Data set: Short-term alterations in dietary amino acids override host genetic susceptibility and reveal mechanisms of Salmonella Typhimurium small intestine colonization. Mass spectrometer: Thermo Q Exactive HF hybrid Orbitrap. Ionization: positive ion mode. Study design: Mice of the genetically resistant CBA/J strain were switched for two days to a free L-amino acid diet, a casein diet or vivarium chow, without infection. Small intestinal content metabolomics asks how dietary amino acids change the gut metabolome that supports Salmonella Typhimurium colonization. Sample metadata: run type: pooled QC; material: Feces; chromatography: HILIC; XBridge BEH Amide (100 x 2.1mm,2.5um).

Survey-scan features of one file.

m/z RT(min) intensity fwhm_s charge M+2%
533.2368 3.04 3.1e5 14 - -
133.1011 3.04 3.0e5 23 - -
126.0220 3.06 1.6e6 17 - -
1040.1029 3.06 1.3e6 18 2 -
782.4569 3.06 1.3e6 16 - -
133.3317 3.06 1.3e6 21 - -
783.9602 3.06 6.0e5 14 - -
563.3354 3.06 3.9e5 11 - -
189.0693 3.06 3.9e5 19 - -
436.1602 3.08 1.4e6 14 1 -
560.3392 3.08 6.0e5 21 - -
119.0855 3.08 4.5e5 18 - -
129.0720 3.08 4.3e5 23 - -
226.1803 3.08 3.7e5 43 - -
794.4614 3.08 3.4e5 9 - -
145.1012 3.08 3.2e5 20 - -
497.2756 3.08 3.1e5 21 - -
576.3323 3.08 3.0e5 16 - -
133.3284 3.10 2.3e6 21 - -
358.1431 3.10 2.1e6 15 1 -
318.1813 3.10 1.9e6 10 1 -
463.2704 3.10 1.7e6 21 1 -
497.3048 3.10 1.4e6 19 - -
114.6186 3.10 1.2e6 18 - -
1032.0916 3.10 1.2e6 15 - -
114.7300 3.10 7.4e5 18 - -
423.1986 3.10 6.3e5 8 - -
133.5792 3.10 5.9e5 22 - -
91.0545 3.10 5.8e5 21 - -
790.9711 3.10 3.8e5 17 - -
120.0807 3.10 3.6e5 10 - -
120.0668 3.10 3.6e5 37 - -
355.2631 3.10 3.1e5 21 - -
1029.5747 3.12 2.7e6 19 1 -
782.9599 3.12 1.3e6 15 2 -
773.9439 3.12 9.4e5 15 2 -
105.0699 3.12 4.9e5 22 - -
158.1540 3.12 4.6e5 11 - -
283.1066 3.12 4.0e5 16 - -
131.0855 3.12 3.6e5 20 - -
873.4340 3.12 3.5e5 10 - -
450.2672 3.12 3.2e5 19 - -
1049.1179 3.12 3.2e5 19 - -
129.0697 3.12 2.9e5 16 - -
229.1184 3.14 1.6e6 6 - -
533.3635 3.14 1.6e6 23 - -
652.3369 3.14 9.0e5 10 1 -
530.3163 3.14 5.1e5 19 - -
501.2875 3.14 4.9e5 18 - -
159.1169 3.14 4.4e5 23 - -
480.2373 3.14 4.2e5 22 - -
744.4096 3.14 3.8e5 5 - -
270.1547 3.14 3.3e5 6 - -
496.2734 3.17 9.3e5 23 - -
483.2764 3.17 6.3e5 21 - -
1046.6025 3.17 5.6e5 20 1 -
1033.0918 3.17 4.0e5 14 - -
533.4003 3.17 3.8e5 9 - -
1042.1056 3.17 3.3e5 17 - -
232.1544 3.18 2.6e6 9 1 -
559.3423 3.18 9.0e5 22 - -
760.4779 3.18 8.2e5 10 1 -
154.0976 3.21 8.8e5 12 - -
118.1226 3.21 5.2e5 10 - -
547.3409 3.25 2.0e6 18 1 -
139.0503 3.25 9.1e5 8 - -
209.1021 3.25 6.8e5 6 - -
300.1554 3.25 5.9e5 9 - -
514.3607 3.25 4.9e5 11 1 -
362.2106 3.25 4.6e5 14 - -
407.2392 3.25 4.2e5 13 - -
435.2607 3.25 4.0e5 13 - -
360.2131 3.25 3.7e5 11 - -
127.0390 3.25 3.0e5 8 - -
321.1115 3.27 2.1e6 6 1 -
458.2017 3.27 1.2e6 9 1 -
313.1545 3.27 5.2e5 8 - -
1027.5582 3.27 4.5e5 20 1 -
104.1070 3.27 3.9e5 10 - -
148.0605 3.27 3.7e5 4 - -
203.1028 3.27 3.2e5 6 - -
767.3495 3.27 2.9e5 12 - -
378.2387 3.29 8.7e5 13 1 -
268.1040 3.31 2.1e6 10 1 -
434.1705 3.31 6.6e5 5 - -
546.1931 3.31 4.9e5 6 - -
297.1228 3.31 4.7e5 6 - -
471.2022 3.31 4.7e5 9 - -
767.4574 3.31 3.8e5 14 - -
74.0964 3.33 2.7e6 20 1 -
358.2446 3.33 6.6e5 9 - -
118.0862 3.33 4.2e5 58 - -
136.0483 3.33 3.7e5 8 - -
499.3856 3.33 3.5e5 11 - -
113.7585 3.35 1.7e6 6 - -
512.2675 3.35 1.6e6 16 1 -
114.3751 3.35 1.6e6 6 - -
228.1223 3.35 7.3e5 6 - -
113.7567 3.35 4.8e5 9 - -
414.1690 3.35 3.1e5 10 - -
539.3227 3.37 2.2e6 14 1 -
742.4166 3.37 1.7e6 9 1 -
94.0654 3.37 1.3e6 8 - -
342.2386 3.37 8.6e5 26 1 -
462.2341 3.37 7.4e5 10 - -
466.1351 3.37 6.1e5 11 - -
449.2755 3.37 4.9e5 10 - -
114.0699 3.40 2.2e6 9 - -
366.1520 3.40 2.0e6 6 - -
114.0723 3.40 1.2e6 9 - -
302.1962 3.40 3.7e5 7 - -
265.1434 3.40 3.4e5 10 - -
445.1127 3.42 1.1e6 10 1 -
265.1547 3.42 4.4e5 9 - -
769.3636 3.44 1.2e6 14 1 -
771.3805 3.44 1.0e6 14 1 -
174.1489 3.44 8.1e5 13 - -
166.0724 3.44 7.2e5 9 - -
207.1381 3.44 3.2e5 10 - -
330.2386 3.46 1.8e6 7 1 -
261.0905 3.46 1.2e6 6 - -
415.2916 3.46 4.2e5 30 - -
768.3849 3.46 3.8e5 7 - -
560.3403 3.52 6.1e5 28 - -
115.0541 3.52 4.5e5 21 - -
279.1703 3.54 8.9e5 15 - -
533.5488 3.54 4.8e5 9 - -
533.3870 3.56 2.4e6 22 - -
303.3330 3.56 8.0e5 6 - -
93.0701 3.56 3.1e5 8 - -
211.1482 3.58 6.5e5 20 - -
533.0901 3.58 4.5e5 8 3 -
225.1637 3.58 4.4e5 19 - -
312.1301 3.58 3.8e5 11 - -
208.0640 3.61 8.7e5 21 - -
533.4143 3.61 8.1e5 18 - -
114.6211 3.61 7.1e5 20 - -
213.1640 3.61 5.6e5 17 - -
174.1238 3.61 5.0e5 15 - -
338.2558 3.61 4.2e5 24 - -
114.7326 3.61 3.9e5 13 - -
117.0697 3.61 3.5e5 21 - -
462.2516 3.61 3.4e5 9 - -
1033.0919 3.62 1.2e6 15 - -
516.2542 3.62 7.8e5 33 - -
128.0620 3.62 7.7e5 21 - -
319.2419 3.62 7.1e5 19 - -
185.0962 3.62 3.6e5 14 - -
228.1465 3.62 3.4e5 11 - -
519.2997 3.65 1.5e6 22 - -
227.1431 3.65 1.2e6 20 - -
157.1013 3.65 1.2e6 16 - -
515.3158 3.65 1.0e6 26 - -
133.5825 3.65 1.0e6 20 - -
145.1013 3.65 8.6e5 18 - -
143.0856 3.65 8.2e5 20 - -
159.1169 3.65 6.9e5 24 - -
131.0855 3.65 5.4e5 21 - -
1036.5956 3.65 5.2e5 16 - -
227.1794 3.65 4.6e5 18 - -
129.0749 3.65 4.2e5 27 - -
165.0700 3.65 4.1e5 11 - -
133.8303 3.65 3.4e5 19 - -
209.1326 3.67 2.6e6 19 1 -
1041.6065 3.67 1.8e6 19 - -
183.1170 3.67 1.2e6 19 - -
559.3429 3.67 1.2e6 21 - -
155.0855 3.67 8.1e5 19 - -
141.0699 3.67 6.8e5 21 - -
185.1325 3.67 6.8e5 21 - -
156.0934 3.67 3.6e5 20 - -
195.1170 3.67 3.5e5 11 - -
124.5718 3.67 3.5e5 18 - -
223.1482 3.67 3.2e5 14 - -
533.4008 3.69 1.3e6 21 - -
142.0778 3.69 7.7e5 19 - -
464.2618 3.69 5.5e5 26 - -
179.0856 3.69 5.0e5 19 - -
1049.1189 3.71 2.5e6 20 - -
114.6186 3.71 2.4e6 20 - -
533.2639 3.71 2.1e6 23 1 -
1032.0926 3.71 1.8e6 20 - -
133.5792 3.71 1.5e6 23 - -
533.2506 3.71 1.0e6 21 - -
116.5104 3.71 8.6e5 20 - -
129.0698 3.71 6.3e5 19 - -
263.1425 3.71 5.1e5 14 - -
257.8933 3.71 4.7e5 19 - -
116.6220 3.71 4.2e5 21 - -
202.1803 3.71 4.0e5 10 - -
197.1326 3.71 3.9e5 20 - -
130.0976 3.73 1.5e6 15 - -
114.7301 3.73 1.4e6 20 - -
337.2528 3.73 1.4e6 21 - -
530.1997 3.73 9.2e5 21 - -
1042.1073 3.73 8.3e5 15 - -
536.4791 3.73 8.0e5 22 - -
91.0545 3.73 7.8e5 23 - -
501.2879 3.73 7.8e5 19 - -
105.0699 3.73 7.0e5 24 - -
